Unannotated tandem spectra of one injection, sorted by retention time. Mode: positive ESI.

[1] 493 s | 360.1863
```text
105.032:43
106.033:6
163.074:100
163.988:5
164.077:10
277.148:4
358.279:4
358.309:4
```

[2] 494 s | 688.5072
```text
107.086:11
125.094:24
171.101:7
227.127:60
228.129:16
252.189:7
313.275:8
365.130:8
397.221:100
398.226:27
399.226:12
414.217:8
415.231:77
416.234:27
483.365:85
484.370:46
653.459:86
654.462:38
655.472:12
671.463:8
672.489:15
686.483:15
```

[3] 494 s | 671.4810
```text
108.093:10
125.093:23
149.005:10
151.075:10
173.151:18
227.127:41
245.138:11
256.233:11
309.284:10
313.269:15
329.116:13
397.219:100
398.224:34
415.230:98
416.236:16
417.235:11
483.365:51
484.369:38
485.389:11
653.460:55
654.468:29
668.518:10
```

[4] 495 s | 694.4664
```text
107.964:6
149.095:6
173.152:6
175.129:11
192.160:7
201.168:8
228.812:9
254.147:8
291.224:8
292.215:7
302.217:10
368.314:7
397.209:7
427.236:7
613.027:7
656.245:8
661.516:10
678.663:7
691.436:12
691.476:13
692.503:8
694.458:100
```

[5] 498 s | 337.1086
```text
200.861:7
335.208:9
337.104:100
```

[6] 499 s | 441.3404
```text
91.055:4
95.086:9
103.052:4
115.113:5
126.044:5
128.063:8
135.118:4
145.099:11
150.099:6
163.073:8
164.123:6
173.059:5
187.144:9
205.201:6
241.213:6
301.249:5
381.362:5
382.333:5
409.349:5
439.290:5
439.355:79
441.335:100
```

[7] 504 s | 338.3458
```text
177.163:29
184.216:27
225.218:29
251.160:26
282.272:26
303.299:30
316.143:27
319.226:26
321.275:26
321.311:71
322.315:25
338.342:100
```

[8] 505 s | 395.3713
```text
91.054:6
105.069:7
122.104:4
123.117:4
131.083:4
133.101:12
137.127:4
145.104:6
146.108:4
157.095:4
159.117:6
187.145:5
199.149:8
201.164:6
215.177:6
229.190:6
247.238:7
275.277:9
329.319:5
377.330:5
393.295:5
395.366:100
```

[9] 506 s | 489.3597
```text
108.053:6
109.066:7
143.104:7
161.101:6
171.033:6
194.125:7
197.969:7
208.969:7
233.115:29
261.171:8
320.253:7
337.092:7
341.288:7
411.361:6
470.348:7
473.254:7
487.386:7
489.356:100
```

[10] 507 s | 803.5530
```text
195.062:8
252.969:8
259.243:9
262.193:8
301.132:14
301.715:8
320.969:8
389.288:9
393.299:8
409.301:8
413.263:100
414.266:47
441.326:8
490.346:8
491.303:8
491.377:13
492.370:8
505.349:9
614.450:8
639.454:9
655.414:8
790.585:8
```

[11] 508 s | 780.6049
```text
109.097:37
117.091:100
130.055:44
135.123:46
149.095:49
153.090:44
173.152:61
173.177:40
231.040:40
231.188:56
267.161:40
337.102:42
348.832:37
449.246:39
483.380:40
486.357:40
531.388:42
738.500:39
777.154:42
777.574:82
778.255:40
778.578:82
```

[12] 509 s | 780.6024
```text
115.075:12
115.111:12
116.116:8
117.092:19
159.121:7
173.151:11
174.155:8
199.022:7
214.159:7
233.172:12
254.847:7
255.213:7
263.163:8
272.212:7
291.220:6
357.200:7
391.830:7
593.393:7
641.431:7
778.240:7
778.571:8
780.591:100
```

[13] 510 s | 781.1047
```text
101.057:6
115.110:17
173.150:13
175.132:9
231.193:11
237.151:7
262.257:6
263.163:6
291.205:9
327.761:6
337.055:6
359.244:6
385.074:6
428.251:7
439.652:6
499.258:7
772.574:7
774.557:8
778.274:6
778.934:6
779.573:8
781.094:100
```

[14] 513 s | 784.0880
```text
107.084:6
115.110:8
117.090:9
173.153:26
175.129:10
183.135:7
186.131:6
231.196:8
261.074:7
289.230:9
357.279:7
365.129:6
520.981:7
751.448:8
772.080:10
780.122:8
780.596:68
780.857:6
781.094:100
781.168:11
781.598:55
782.096:19
```

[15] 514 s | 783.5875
```text
115.074:5
115.111:19
117.091:17
173.154:17
175.132:17
231.193:8
233.173:15
241.197:6
261.126:5
289.236:7
298.735:5
299.245:5
365.780:5
387.274:5
772.574:9
773.048:6
773.088:6
780.248:5
780.592:87
781.093:100
781.234:5
781.597:39
```

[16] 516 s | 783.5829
```text
115.110:10
117.089:3
173.152:9
231.195:5
289.233:3
772.083:3
772.581:2
779.989:2
780.594:69
781.094:100
781.596:44
783.573:54
```

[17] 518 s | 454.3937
```text
95.084:5
97.101:5
110.057:5
133.101:7
151.143:6
158.961:5
193.209:7
196.130:5
239.110:7
240.155:5
264.274:5
320.855:6
408.336:6
436.376:100
437.382:21
438.377:4
451.440:5
452.358:9
454.387:56
```

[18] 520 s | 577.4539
```text
115.112:12
159.144:8
173.154:12
231.194:15
269.719:12
270.222:8
272.196:9
292.219:8
337.115:10
357.271:7
385.797:9
437.333:9
458.676:8
520.474:8
568.930:49
569.430:26
569.939:22
570.417:7
571.415:13
571.911:11
575.437:10
577.449:100
```

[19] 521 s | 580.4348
```text
173.151:31
214.148:19
223.134:24
231.196:27
269.719:19
294.958:19
301.712:19
348.773:18
417.292:21
439.328:22
568.929:29
568.980:21
569.438:32
569.939:22
570.436:20
571.406:39
571.913:27
572.407:22
577.445:93
577.945:100
578.450:40
578.786:18
```

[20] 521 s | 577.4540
```text
115.110:30
117.089:16
173.151:30
193.043:18
195.043:19
233.173:19
237.139:16
243.209:18
247.100:17
254.994:20
265.244:27
269.712:18
298.743:19
327.755:35
559.939:17
568.932:100
569.430:48
569.941:30
571.426:25
571.911:29
572.416:26
575.425:30
```

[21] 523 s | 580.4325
```text
76.003:16
173.154:41
175.128:22
185.134:19
243.171:18
250.197:16
251.201:15
270.215:15
298.739:17
301.236:15
322.906:19
357.767:16
359.262:15
487.393:15
568.931:22
569.433:41
569.935:40
571.434:15
571.904:33
577.447:77
577.950:100
578.448:47
```

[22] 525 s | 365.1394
```text
123.079:2
198.949:2
234.145:2
243.098:3
261.257:3
344.195:3
365.136:100
```

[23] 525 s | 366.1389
```text
129.136:13
243.100:16
244.100:13
281.164:14
324.326:13
366.137:100
```

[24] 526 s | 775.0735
```text
115.111:36
117.089:32
173.152:50
175.131:15
185.132:9
231.194:40
233.174:28
243.177:11
249.201:9
269.717:15
291.217:13
298.735:12
327.757:11
331.240:9
347.275:13
386.300:9
405.319:9
423.331:9
772.083:88
772.583:100
773.086:44
775.064:26
```

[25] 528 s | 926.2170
```text
97.062:3
117.089:5
149.124:3
173.150:7
185.137:3
206.141:3
231.195:4
289.240:4
297.273:3
337.099:3
347.297:3
365.134:6
387.888:3
395.245:3
482.373:4
685.424:3
789.978:4
922.007:100
923.011:52
923.434:3
924.008:18
924.543:3
```

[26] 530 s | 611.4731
```text
105.070:6
109.099:8
111.077:12
147.111:6
149.127:10
184.897:7
214.152:7
215.180:8
243.175:18
257.192:7
272.715:9
273.207:7
295.223:12
309.261:10
330.235:7
420.282:8
423.359:100
424.366:38
425.371:6
600.978:8
608.506:8
609.930:7
```

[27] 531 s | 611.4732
```text
107.084:7
115.110:5
135.118:8
156.072:5
173.153:17
177.087:6
185.134:7
214.153:6
231.193:12
232.199:9
272.705:6
273.210:6
277.216:7
289.231:6
295.227:9
423.361:100
424.365:48
425.366:8
429.282:6
560.463:7
595.454:6
609.454:9
```

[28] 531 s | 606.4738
```text
84.027:8
115.109:27
117.052:8
117.092:14
173.153:17
214.159:7
269.716:8
278.723:8
294.940:8
298.745:7
307.183:7
347.267:8
372.250:8
423.358:16
521.224:9
597.965:16
598.463:21
598.961:14
600.188:9
600.931:10
604.458:9
606.466:100
```

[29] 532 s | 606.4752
```text
115.135:6
173.150:15
174.157:7
255.160:10
269.717:10
270.225:7
298.742:6
311.212:9
328.222:6
365.142:6
369.272:6
405.310:8
423.358:10
597.953:41
598.456:15
598.951:11
600.435:12
600.914:8
602.685:7
603.504:6
604.518:6
606.466:100
```

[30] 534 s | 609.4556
```text
115.111:39
117.090:31
171.106:17
173.152:61
174.154:28
175.133:28
212.171:18
231.194:40
233.171:18
270.728:18
310.211:18
422.347:24
423.374:19
577.485:22
597.955:59
598.454:32
598.968:24
599.465:30
600.426:37
606.464:100
606.968:90
607.469:67
```

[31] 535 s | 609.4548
```text
108.084:12
115.110:10
117.088:13
173.150:18
175.132:10
214.148:7
233.174:8
249.214:10
269.716:8
423.366:7
429.288:8
597.956:21
598.455:24
598.955:11
599.460:15
600.427:13
600.936:15
601.436:12
606.464:95
606.971:70
607.472:32
609.446:100
```

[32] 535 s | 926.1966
```text
173.150:9
245.938:8
247.930:13
319.935:15
321.926:13
336.774:7
342.931:6
415.320:7
433.940:7
453.948:12
454.951:11
565.956:15
566.958:7
657.982:9
677.971:12
678.980:8
789.985:16
790.993:6
922.007:100
923.013:55
924.019:12
926.197:26
```

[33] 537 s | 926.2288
```text
115.073:5
115.111:6
117.095:4
157.119:4
173.153:12
174.156:5
175.129:3
231.195:10
233.173:7
309.266:4
423.336:4
449.276:4
482.358:3
523.394:3
677.988:5
921.502:3
922.011:100
922.402:4
923.015:52
923.653:4
923.782:4
924.016:21
```

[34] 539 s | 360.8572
```text
105.034:35
107.966:9
109.100:9
163.074:100
164.076:18
190.892:9
192.942:6
209.999:10
223.042:8
277.927:7
306.215:7
315.112:9
319.130:7
335.815:7
343.152:7
359.115:12
```

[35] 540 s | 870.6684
```text
116.115:7
117.090:11
173.156:28
174.157:8
185.135:7
214.162:9
231.196:16
233.174:16
329.185:6
352.291:8
369.252:7
381.242:7
430.281:8
463.355:7
734.531:7
867.491:7
867.657:90
868.157:100
868.279:8
868.382:10
868.657:48
869.159:32
```

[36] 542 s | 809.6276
```text
115.112:54
116.112:54
117.091:100
141.111:54
157.119:74
159.136:56
173.153:85
175.153:56
215.150:62
231.191:54
233.176:87
234.175:79
347.267:54
501.869:69
565.367:62
602.699:56
621.429:62
730.747:67
775.288:67
790.078:56
807.623:56
807.926:67
```

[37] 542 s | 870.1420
```text
115.079:4
115.113:10
117.091:6
151.063:4
173.151:10
174.160:4
231.195:12
233.171:4
269.719:6
289.251:4
313.199:4
349.252:4
405.257:5
422.343:4
484.825:4
775.565:5
861.733:5
867.029:4
867.656:83
868.160:100
868.285:5
870.130:47
```

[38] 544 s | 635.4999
```text
115.112:70
117.089:49
141.109:48
173.152:70
201.016:31
251.183:30
293.215:30
298.737:31
311.287:36
327.756:38
328.755:31
337.102:30
356.779:31
496.410:34
516.381:31
556.064:32
607.115:36
626.969:100
627.472:90
627.534:43
627.974:96
632.448:38
```

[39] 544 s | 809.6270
```text
115.076:35
115.108:79
117.089:77
173.153:100
174.162:45
175.130:74
231.192:76
233.181:50
243.950:35
270.218:35
289.229:44
307.249:35
340.865:35
366.138:37
367.265:48
386.297:47
394.803:37
481.359:39
491.307:39
496.362:45
500.396:40
676.997:39
```

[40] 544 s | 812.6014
```text
115.071:6
115.112:15
117.090:11
173.153:25
175.132:11
233.172:9
251.179:10
269.715:7
423.819:8
464.669:6
473.864:6
480.404:7
719.475:7
729.012:7
801.595:7
804.550:7
809.316:7
809.613:77
810.111:100
810.240:8
810.614:62
812.593:73
```

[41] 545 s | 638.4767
```text
115.113:15
157.122:7
173.150:13
175.134:8
231.188:14
233.172:7
347.281:9
369.254:7
405.317:8
626.970:10
627.480:16
627.979:8
628.480:9
629.453:10
629.964:12
630.453:12
635.489:100
635.988:96
636.076:6
636.381:6
636.492:47
638.467:86
```

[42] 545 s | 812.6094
```text
115.109:16
117.091:15
173.152:24
227.176:6
231.194:10
233.176:6
275.242:6
278.222:7
286.268:6
291.211:9
293.222:6
349.252:6
357.222:6
414.826:7
485.347:9
802.099:9
808.966:7
809.093:8
809.612:100
809.974:9
810.118:96
810.617:100
```

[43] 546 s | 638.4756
```text
101.095:4
115.110:3
117.091:6
157.122:3
159.132:3
173.152:9
175.134:3
211.089:3
231.193:4
233.177:3
243.177:5
272.199:3
298.742:3
626.977:18
627.477:14
627.979:8
629.455:6
629.959:5
635.487:89
635.991:48
636.490:39
638.469:100
```

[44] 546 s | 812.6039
```text
115.112:15
117.092:12
118.094:5
133.086:3
173.153:18
174.158:6
175.133:5
231.193:10
232.199:5
283.272:3
289.238:4
327.766:3
801.749:3
804.595:4
805.063:3
808.599:3
809.272:4
809.612:59
809.773:3
810.114:100
810.615:57
812.593:49
```

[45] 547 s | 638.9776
```text
115.109:13
117.090:14
173.152:15
174.157:7
214.152:8
231.191:11
233.177:11
289.231:13
291.215:10
298.739:7
307.740:7
386.305:7
505.336:8
620.478:8
627.483:14
628.473:13
629.458:9
635.488:57
635.989:100
636.492:32
636.987:32
638.969:43
```

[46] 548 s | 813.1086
```text
115.110:17
117.090:12
173.152:25
175.130:3
231.196:7
232.196:3
233.175:9
234.182:4
255.155:4
270.216:4
405.323:4
430.283:4
737.497:3
801.106:5
801.597:4
808.632:3
809.615:74
810.115:100
810.618:62
811.122:31
811.269:4
813.097:76
```

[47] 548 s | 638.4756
```text
115.113:15
117.092:14
157.116:10
173.153:14
231.196:19
233.172:13
241.191:10
255.909:9
293.229:10
481.848:10
626.457:10
626.976:12
627.476:36
627.819:12
627.985:13
629.454:13
630.974:10
635.488:85
635.991:100
636.489:73
636.798:10
636.971:46
```

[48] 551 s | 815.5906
```text
115.110:2
173.154:8
175.130:2
231.193:4
301.218:2
371.238:2
803.573:2
811.113:3
811.618:8
812.093:76
812.594:100
813.095:78
813.598:25
```

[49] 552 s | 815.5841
```text
173.152:6
231.197:5
429.286:2
811.109:3
811.617:5
812.091:73
812.594:100
813.096:45
813.594:26
```

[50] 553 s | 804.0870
```text
115.109:27
117.091:42
157.119:14
173.152:85
175.133:23
231.194:31
233.174:30
327.756:16
328.763:19
329.232:12
347.274:13
348.271:13
357.278:14
359.251:13
465.337:16
801.096:51
801.235:19
801.600:100
801.952:17
802.101:72
802.565:20
804.088:37
```

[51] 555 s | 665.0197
```text
115.075:12
117.091:19
173.152:33
175.132:10
231.194:12
298.214:11
348.265:12
360.280:10
377.242:11
411.327:10
600.671:10
656.002:23
656.169:11
656.497:29
658.491:11
659.480:12
661.842:28
662.174:29
662.506:18
662.835:15
663.489:12
665.015:100
```

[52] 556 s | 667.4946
```text
173.153:19
231.199:12
269.719:8
282.262:8
289.233:11
303.895:9
307.730:9
328.276:8
362.317:11
427.297:11
429.286:12
467.807:8
545.371:15
655.996:15
656.493:18
657.011:14
658.977:9
664.508:84
665.012:65
665.512:71
665.797:13
667.487:100
```

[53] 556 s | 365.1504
```text
149.017:91
151.096:100
221.187:87
243.095:83
282.814:100
363.169:83
```

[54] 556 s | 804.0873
```text
97.100:12
115.110:42
117.090:22
173.153:73
175.130:23
231.195:36
233.175:25
289.236:16
298.741:17
299.237:11
301.219:12
347.279:10
356.777:16
385.797:19
386.298:12
405.325:13
445.331:11
801.102:100
801.602:91
802.102:45
802.538:11
804.078:35
```

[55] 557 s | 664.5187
```text
115.112:4
117.089:3
173.153:6
175.132:4
231.197:2
233.172:2
269.723:2
289.239:3
429.276:2
561.064:2
655.992:9
656.153:2
656.199:2
656.498:4
657.000:4
657.505:4
661.473:2
661.833:3
662.170:5
662.520:4
662.850:3
664.512:100
```

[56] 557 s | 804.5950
```text
115.110:29
117.090:38
159.134:10
173.153:100
175.132:34
231.193:27
233.173:29
234.175:13
269.718:15
270.216:9
283.271:8
291.215:12
386.821:7
388.785:9
429.280:7
543.382:8
738.512:7
801.100:47
801.601:54
802.106:33
802.608:16
804.587:9
```

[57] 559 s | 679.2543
```text
115.111:8
255.230:10
283.262:8
321.925:8
337.106:34
338.104:12
339.304:8
363.257:7
365.135:100
366.138:25
368.261:7
467.301:9
551.326:8
663.453:9
671.134:7
675.465:9
675.850:16
676.185:18
676.518:20
676.986:9
677.154:8
677.479:13
```

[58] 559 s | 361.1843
```text
105.033:30
106.036:5
107.966:10
151.095:7
163.074:100
164.077:13
190.898:8
192.940:6
321.115:6
329.221:6
344.141:6
359.104:6
```

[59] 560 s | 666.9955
```text
115.113:6
117.091:14
157.084:6
173.154:25
175.132:15
231.196:7
233.177:10
241.197:12
269.722:8
655.995:18
656.499:16
657.003:7
657.510:8
658.473:11
663.484:6
663.832:9
664.010:9
664.160:9
664.351:6
664.508:80
665.009:100
666.987:96
```

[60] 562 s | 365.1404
```text
99.120:2
107.965:2
146.998:2
164.080:2
184.889:2
243.099:4
277.109:2
336.902:2
363.173:2
365.135:100
```

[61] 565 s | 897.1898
```text
115.111:14
117.089:25
173.153:39
175.129:12
215.141:8
231.194:15
233.173:16
261.708:9
291.217:11
307.259:13
337.099:8
812.582:10
813.091:12
814.564:15
815.073:13
815.569:11
816.591:8
835.366:9
894.718:10
894.764:9
895.003:13
897.184:100
```

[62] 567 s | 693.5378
```text
108.089:10
115.112:14
116.112:8
142.129:11
173.152:13
174.157:8
215.148:9
231.192:9
261.107:8
298.736:9
445.345:9
457.026:10
579.370:9
598.087:10
685.017:10
685.518:22
690.504:13
690.792:9
691.231:9
691.457:13
691.511:17
693.530:100
```

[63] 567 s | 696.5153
```text
117.091:13
173.154:11
213.020:9
278.278:11
298.742:9
321.258:8
355.294:12
407.032:10
424.651:8
485.348:10
685.010:12
685.517:15
686.513:11
688.512:8
692.475:8
693.271:8
693.530:100
693.768:10
694.031:86
694.171:11
694.524:23
696.509:79
```

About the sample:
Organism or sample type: Homo sapiens
MS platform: maXis
Material: skin swab
Data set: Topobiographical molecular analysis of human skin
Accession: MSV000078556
